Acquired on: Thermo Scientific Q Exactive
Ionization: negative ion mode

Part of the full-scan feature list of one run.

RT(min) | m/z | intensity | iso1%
17.15 | 136.991 | 2.2e5 | -
17.16 | 122.022 | 8.3e5 | -
17.16 | 471.985 | 5.3e5 | -
17.16 | 636.018 | 3.6e5 | -
17.16 | 626.944 | 2.9e5 | -
17.16 | 605.017 | 2.6e5 | -
17.16 | 140.009 | 2.5e5 | -
17.16 | 139.728 | 2.4e5 | -
17.16 | 78.959 | 1.0e6 | -
17.16 | 658.976 | 9.7e5 | -
17.16 | 512.958 | 3.3e5 | -
17.16 | 710.974 | 3.0e5 | -
17.16 | 845.466 | 2.6e5 | -
17.17 | 714.956 | 6.1e5 | -
17.17 | 144.024 | 5.0e5 | -
17.17 | 156.998 | 4.3e5 | -
17.17 | 387.322 | 3.7e5 | -
17.17 | 546.474 | 3.5e5 | -
17.17 | 511.027 | 2.7e5 | -
17.17 | 891.526 | 2.6e5 | -
17.17 | 915.487 | 2.5e5 | -
17.17 | 779.964 | 2.2e5 | -
17.17 | 914.985 | 5.1e5 | -
17.17 | 472.037 | 2.3e5 | -
17.18 | 562.971 | 5.5e5 | -
17.18 | 587.475 | 4.1e5 | -
17.18 | 141.955 | 2.5e5 | -
17.18 | 669.978 | 2.5e5 | -
17.18 | 794.966 | 2.4e5 | -
17.18 | 181.035 | 2.2e5 | -
17.18 | 429.023 | 4.2e5 | -
17.18 | 636.465 | 2.7e5 | -
17.18 | 729.946 | 2.4e5 | -
17.19 | 280.979 | 5.4e5 | -
17.19 | 886.469 | 2.8e5 | -
17.19 | 265.017 | 5.1e5 | -
17.19 | 217.003 | 3.4e5 | -
17.19 | 674.950 | 3.3e5 | -
17.19 | 99.038 | 2.9e5 | -
17.19 | 565.969 | 2.8e5 | -
17.19 | 636.494 | 2.5e5 | -
17.19 | 814.018 | 2.4e5 | -
17.19 | 659.978 | 2.3e5 | -
17.20 | 758.968 | 7.2e5 | -
17.20 | 840.972 | 4.7e5 | -
17.20 | 534.980 | 4.2e5 | -
17.20 | 387.316 | 3.8e5 | -
17.20 | 553.960 | 3.2e5 | -
17.20 | 718.962 | 2.5e5 | -
17.20 | 509.968 | 2.5e5 | -
17.20 | 282.975 | 2.3e5 | -
17.20 | 627.976 | 1.4e6 | 44
17.20 | 512.986 | 9.5e5 | -
17.20 | 803.963 | 4.9e5 | -
17.20 | 631.969 | 3.2e5 | -
17.20 | 520.974 | 3.2e5 | -
17.20 | 903.506 | 2.4e5 | -
17.21 | 751.482 | 7.1e5 | -
17.21 | 721.959 | 4.8e5 | -
17.21 | 521.970 | 4.2e5 | -
17.21 | 595.492 | 2.7e5 | -
17.21 | 870.493 | 2.4e5 | -
17.21 | 920.045 | 2.1e5 | -
17.21 | 554.490 | 3.5e5 | -
17.21 | 688.975 | 3.4e5 | -
17.21 | 639.956 | 3.2e5 | -
17.21 | 643.979 | 2.9e5 | -
17.21 | 181.087 | 2.9e5 | -
17.21 | 674.540 | 2.8e5 | -
17.21 | 729.975 | 2.5e5 | -
17.21 | 554.040 | 2.2e5 | -
17.21 | 645.476 | 2.2e5 | -
17.21 | 488.984 | 2.2e5 | -
17.21 | 307.003 | 2.0e5 | -
17.22 | 586.975 | 1.1e6 | -
17.22 | 291.008 | 9.9e5 | -
17.22 | 304.819 | 7.2e5 | -
17.22 | 142.074 | 6.9e5 | -
17.22 | 386.791 | 6.0e5 | -
17.22 | 833.485 | 5.5e5 | -
17.22 | 699.000 | 4.0e5 | -
17.22 | 616.997 | 3.7e5 | -
17.22 | 792.983 | 2.7e5 | -
17.22 | 764.028 | 2.6e5 | -
17.22 | 263.148 | 2.6e5 | -
17.22 | 345.220 | 2.6e5 | -
17.22 | 829.491 | 2.5e5 | -
17.22 | 222.917 | 1.2e6 | -
17.22 | 304.859 | 1.1e6 | -
17.22 | 141.968 | 3.0e5 | -
17.22 | 468.714 | 2.5e5 | -
17.22 | 105.038 | 2.2e5 | -
17.23 | 386.730 | 3.6e5 | -
17.23 | 845.966 | 3.3e5 | -
17.23 | 763.963 | 3.1e5 | -
17.23 | 546.474 | 3.1e5 | -
17.23 | 612.002 | 4.0e5 | -
17.23 | 860.939 | 2.7e5 | -
17.24 | 78.959 | 1.1e6 | -
17.24 | 223.148 | 8.3e5 | -
17.24 | 305.226 | 7.2e5 | -
17.24 | 139.729 | 3.5e5 | -
17.24 | 142.324 | 3.2e5 | -
17.24 | 636.995 | 2.5e5 | -
17.24 | 118.970 | 7.1e5 | -
17.24 | 927.969 | 2.7e5 | -
17.25 | 694.506 | 4.1e5 | -
17.25 | 509.988 | 3.4e5 | -
17.25 | 626.945 | 3.1e5 | -
17.25 | 833.982 | 3.0e5 | -
17.25 | 606.943 | 2.6e5 | -
17.25 | 124.002 | 2.5e5 | -
17.25 | 677.465 | 2.5e5 | -
17.25 | 632.952 | 5.5e5 | -
17.25 | 717.017 | 4.6e5 | -
17.25 | 706.985 | 2.8e5 | -
17.25 | 723.026 | 2.5e5 | -
17.26 | 387.267 | 1.2e6 | -
17.26 | 386.734 | 4.1e5 | -
17.26 | 602.977 | 3.7e5 | -
17.26 | 934.954 | 3.2e5 | -
17.26 | 443.997 | 3.1e5 | -
17.26 | 553.989 | 1.1e6 | -
17.26 | 594.990 | 9.9e5 | -
17.26 | 510.025 | 9.8e5 | -
17.26 | 222.891 | 8.5e5 | -
17.26 | 803.962 | 5.2e5 | -
17.26 | 469.350 | 5.0e5 | -
17.26 | 904.985 | 3.4e5 | -
17.26 | 524.967 | 2.8e5 | -
17.26 | 551.442 | 2.8e5 | -
17.26 | 764.028 | 2.7e5 | -
17.26 | 292.003 | 2.3e5 | -
17.27 | 455.014 | 4.7e5 | -
17.27 | 673.974 | 3.6e5 | -
17.27 | 562.972 | 3.6e5 | -
17.27 | 494.995 | 3.1e5 | -
17.27 | 217.003 | 3.1e5 | -
17.27 | 767.982 | 2.7e5 | -
17.27 | 696.989 | 1.1e6 | -
17.27 | 740.978 | 6.5e5 | -
17.27 | 822.981 | 5.6e5 | -
17.27 | 712.963 | 3.7e5 | -
17.28 | 373.011 | 8.8e5 | -
17.28 | 635.964 | 6.0e5 | -
17.28 | 792.483 | 5.8e5 | -
17.28 | 881.972 | 4.5e5 | -
17.28 | 203.033 | 2.5e5 | -
17.28 | 645.475 | 2.4e5 | -
17.28 | 778.992 | 8.0e5 | -
17.28 | 669.478 | 7.3e5 | -
17.28 | 144.024 | 5.1e5 | -
17.28 | 387.316 | 4.5e5 | -
17.28 | 583.482 | 4.2e5 | -
17.28 | 885.966 | 4.1e5 | -
17.28 | 942.941 | 4.1e5 | -
17.28 | 800.470 | 3.5e5 | 87
17.28 | 673.029 | 3.2e5 | -
17.28 | 128.005 | 2.8e5 | -
17.28 | 992.994 | 2.6e5 | -
17.29 | 411.992 | 9.5e5 | -
17.29 | 223.147 | 9.2e5 | -
17.29 | 676.965 | 7.8e5 | -
17.29 | 82.003 | 6.0e5 | -
17.29 | 840.970 | 5.8e5 | -
17.29 | 451.988 | 4.9e5 | -
17.29 | 550.949 | 4.8e5 | -
17.29 | 955.988 | 4.2e5 | -
17.29 | 587.476 | 4.2e5 | -
17.29 | 665.984 | 3.9e5 | -
17.29 | 973.029 | 2.7e5 | -
17.29 | 674.949 | 2.2e5 | -
17.29 | 687.021 | 4.7e5 | -
17.29 | 829.491 | 4.3e5 | -
17.29 | 684.951 | 3.5e5 | -
17.29 | 548.957 | 2.6e5 | -
17.30 | 279.990 | 2.5e5 | -
17.30 | 304.818 | 7.8e5 | -
17.30 | 386.732 | 4.1e5 | -
17.30 | 726.980 | 3.6e5 | -
17.30 | 751.981 | 2.7e5 | -
17.30 | 688.975 | 2.5e5 | -
17.30 | 468.638 | 2.2e5 | -
17.31 | 305.224 | 5.6e5 | -
17.31 | 635.992 | 5.2e5 | -
17.31 | 82.003 | 5.0e5 | -
17.31 | 362.982 | 3.6e5 | -
17.31 | 282.975 | 2.5e5 | -
17.32 | 561.975 | 4.9e5 | -
17.32 | 728.022 | 3.5e5 | -
17.32 | 779.961 | 2.7e5 | -
17.32 | 643.979 | 4.4e5 | -
17.32 | 650.988 | 4.2e5 | -
17.32 | 781.004 | 3.9e5 | -
17.32 | 139.731 | 3.8e5 | -
17.32 | 142.320 | 3.6e5 | -
17.33 | 223.148 | 8.9e5 | -
17.33 | 305.229 | 8.4e5 | -
17.33 | 468.707 | 5.9e5 | -
17.33 | 633.536 | 3.7e5 | -
17.33 | 766.955 | 3.4e5 | -
17.33 | 511.027 | 2.9e5 | -
17.33 | 878.962 | 2.9e5 | -
17.33 | 860.938 | 2.7e5 | -
17.33 | 469.420 | 2.6e5 | -
17.33 | 493.492 | 3.8e5 | -
17.33 | 544.941 | 3.8e5 | -
17.33 | 932.528 | 2.7e5 | -
17.33 | 956.490 | 2.5e5 | -
17.34 | 594.963 | 5.6e5 | -
17.34 | 759.469 | 3.7e5 | -
17.34 | 742.994 | 3.1e5 | -
17.34 | 537.017 | 3.5e5 | -
17.34 | 606.971 | 2.6e5 | -
17.35 | 951.994 | 3.6e5 | -
17.35 | 893.953 | 3.2e5 | -
17.35 | 810.025 | 2.9e5 | -
17.35 | 621.999 | 2.6e5 | -
17.35 | 101.061 | 2.5e5 | -
17.35 | 143.023 | 1.0e6 | -
17.35 | 222.892 | 9.4e5 | -
17.35 | 141.966 | 6.8e5 | -
17.35 | 612.003 | 6.3e5 | -
17.35 | 922.972 | 4.6e5 | 63
17.35 | 561.976 | 4.2e5 | -
17.35 | 630.959 | 2.6e5 | -
17.35 | 676.992 | 1.8e5 | -
17.36 | 386.785 | 1.3e6 | -
17.36 | 304.818 | 8.2e5 | -
17.36 | 710.481 | 7.8e5 | -
17.36 | 817.010 | 5.2e5 | -
17.36 | 606.998 | 4.8e5 | -
17.36 | 550.620 | 2.9e5 | -
17.36 | 729.975 | 2.8e5 | -
17.36 | 899.512 | 2.7e5 | -
17.36 | 156.929 | 2.6e5 | -
17.36 | 488.984 | 2.4e5 | -
17.36 | 141.146 | 1.0e6 | -
17.36 | 504.971 | 5.4e5 | -
17.36 | 718.468 | 5.4e5 | -
17.36 | 583.482 | 5.3e5 | -
17.36 | 576.998 | 4.7e5 | -
17.36 | 755.977 | 4.4e5 | -
17.36 | 389.006 | 4.1e5 | -
17.36 | 595.491 | 3.1e5 | -
17.36 | 444.986 | 3.0e5 | -
17.37 | 878.961 | 3.1e5 | -
17.37 | 967.968 | 3.1e5 | -
17.37 | 795.975 | 2.8e5 | -
17.37 | 155.033 | 2.5e5 | -
17.37 | 688.974 | 2.2e5 | -
17.38 | 926.967 | 8.9e5 | -
17.38 | 106.041 | 5.5e5 | -
17.38 | 837.981 | 4.2e5 | -
17.38 | 673.029 | 4.0e5 | -
17.38 | 841.472 | 3.6e5 | -
17.38 | 282.976 | 2.8e5 | -
17.38 | 511.027 | 2.8e5 | -
17.38 | 520.973 | 2.7e5 | -
17.38 | 750.980 | 1.5e6 | -
17.38 | 223.148 | 9.4e5 | -
17.38 | 305.228 | 8.4e5 | -
17.38 | 82.003 | 6.0e5 | -
17.38 | 874.486 | 4.6e5 | -
17.38 | 764.028 | 3.7e5 | -
17.38 | 643.979 | 3.4e5 | -
17.38 | 783.996 | 1.7e5 | -
17.39 | 387.317 | 4.3e5 | -
17.39 | 779.962 | 2.1e5 | -
17.39 | 140.888 | 1.0e6 | -
17.39 | 603.974 | 5.3e5 | -
17.39 | 811.949 | 3.6e5 | -
17.39 | 183.014 | 2.8e5 | -
17.40 | 276.950 | 2.7e5 | -
17.40 | 99.038 | 2.6e5 | -
17.40 | 142.074 | 6.8e5 | -
17.40 | 792.483 | 5.4e5 | -
17.40 | 181.087 | 2.6e5 | -
17.41 | 554.015 | 6.1e5 | -
17.41 | 952.495 | 3.1e5 | -
17.41 | 805.529 | 2.8e5 | -
17.41 | 927.969 | 2.8e5 | -
17.41 | 985.508 | 2.7e5 | -
17.41 | 832.984 | 1.0e6 | -
17.41 | 914.986 | 5.5e5 | 27
17.41 | 551.446 | 3.3e5 | -
17.41 | 851.025 | 3.2e5 | -
17.41 | 120.035 | 2.8e5 | -
17.41 | 124.002 | 2.7e5 | -
17.42 | 616.998 | 5.3e5 | -
17.42 | 390.034 | 5.3e5 | -
17.42 | 751.482 | 4.6e5 | -
17.42 | 824.997 | 3.5e5 | -
17.42 | 792.986 | 3.3e5 | -
17.42 | 570.961 | 3.1e5 | -
17.42 | 838.984 | 3.0e5 | -
17.42 | 157.054 | 2.9e5 | -
17.42 | 863.006 | 2.6e5 | -
17.42 | 387.270 | 1.3e6 | -
17.42 | 304.817 | 8.0e5 | -
17.42 | 469.352 | 6.0e5 | -
17.42 | 770.947 | 4.2e5 | -
17.42 | 542.480 | 3.3e5 | -
17.42 | 451.988 | 3.0e5 | -
17.42 | 964.476 | 2.2e5 | -
17.42 | 468.639 | 1.7e5 | -
17.43 | 797.542 | 4.1e5 | -
17.43 | 361.993 | 4.0e5 | -
17.43 | 602.977 | 3.7e5 | -
17.43 | 674.976 | 2.7e5 | -
17.43 | 106.041 | 9.1e5 | -
17.43 | 838.043 | 5.7e5 | -
17.43 | 899.013 | 5.4e5 | -
17.43 | 759.469 | 4.4e5 | -
17.44 | 852.952 | 5.7e5 | -
17.44 | 845.966 | 3.2e5 | -
17.44 | 915.487 | 3.0e5 | -
17.44 | 703.013 | 2.9e5 | -
17.44 | 166.984 | 2.8e5 | -
17.44 | 494.969 | 1.7e5 | -
17.44 | 698.500 | 1.3e6 | -
17.44 | 694.506 | 4.9e5 | -
17.44 | 632.952 | 4.4e5 | -
17.44 | 562.971 | 4.4e5 | -
17.44 | 97.027 | 3.2e5 | -
17.44 | 893.955 | 3.0e5 | -
17.45 | 829.490 | 5.3e5 | 76
17.45 | 728.023 | 4.7e5 | -
17.45 | 881.973 | 4.5e5 | -
17.45 | 386.732 | 4.5e5 | -
17.45 | 636.465 | 3.0e5 | -
17.45 | 612.504 | 3.0e5 | -
17.45 | 911.994 | 2.9e5 | -
17.45 | 674.949 | 2.9e5 | -
17.45 | 386.784 | 1.4e6 | -
17.45 | 468.709 | 6.7e5 | -
17.45 | 877.978 | 3.4e5 | -
17.45 | 788.990 | 2.8e5 | -
17.45 | 262.877 | 2.6e5 | -
17.46 | 646.019 | 4.5e5 | -
17.46 | 747.989 | 4.5e5 | -
17.46 | 550.620 | 3.4e5 | -
17.46 | 848.957 | 3.1e5 | -
17.46 | 904.983 | 3.1e5 | -
17.46 | 82.003 | 6.3e5 | -
17.46 | 833.986 | 3.6e5 | -
17.46 | 727.481 | 2.7e5 | -
17.47 | 817.009 | 8.5e5 | -
17.47 | 860.996 | 5.2e5 | -
17.47 | 387.318 | 4.8e5 | -
17.47 | 673.974 | 4.7e5 | -
17.47 | 598.955 | 4.4e5 | -
17.47 | 595.491 | 4.2e5 | -
17.47 | 800.471 | 3.9e5 | -
17.47 | 444.986 | 3.4e5 | -
17.47 | 509.988 | 2.8e5 | -
17.47 | 180.932 | 2.3e5 | -
17.47 | 709.979 | 1.4e6 | -
17.47 | 223.148 | 9.6e5 | -
17.47 | 305.227 | 8.6e5 | -
17.47 | 741.007 | 6.4e5 | -
17.47 | 713.972 | 5.0e5 | -
17.47 | 685.977 | 4.6e5 | -
17.47 | 591.970 | 4.0e5 | -
17.47 | 767.981 | 3.9e5 | -
17.47 | 424.982 | 3.6e5 | -
17.47 | 778.937 | 2.7e5 | -
17.47 | 718.966 | 2.5e5 | -
17.48 | 563.515 | 4.8e5 | -
17.48 | 928.034 | 3.4e5 | -
17.48 | 529.986 | 2.9e5 | -
17.48 | 140.009 | 2.9e5 | -
17.48 | 973.029 | 4.4e5 | -
17.48 | 674.976 | 4.0e5 | -
17.48 | 688.945 | 3.4e5 | -
17.48 | 551.444 | 3.1e5 | -
17.48 | 701.991 | 2.8e5 | -
17.48 | 636.043 | 2.7e5 | -
17.49 | 735.007 | 1.2e6 | 40
17.49 | 758.967 | 7.4e5 | 54
17.49 | 692.974 | 6.7e5 | -
17.49 | 469.352 | 6.3e5 | -
17.49 | 472.037 | 4.5e5 | -
17.49 | 665.984 | 4.3e5 | -
17.49 | 129.056 | 3.5e5 | -
17.49 | 155.033 | 3.1e5 | -
17.49 | 630.959 | 2.7e5 | -
17.49 | 387.267 | 1.3e6 | -
17.49 | 870.994 | 3.1e5 | -
17.49 | 364.978 | 2.1e5 | -
17.50 | 347.021 | 6.0e5 | -
17.50 | 142.085 | 2.9e5 | -
17.50 | 447.968 | 2.7e5 | -
17.50 | 841.970 | 1.7e5 | -
17.50 | 575.495 | 1.4e6 | -
17.50 | 791.982 | 1.3e6 | -
17.50 | 116.072 | 5.4e5 | -
17.50 | 803.963 | 4.2e5 | -
17.50 | 676.993 | 4.0e5 | -
17.50 | 969.035 | 3.6e5 | -
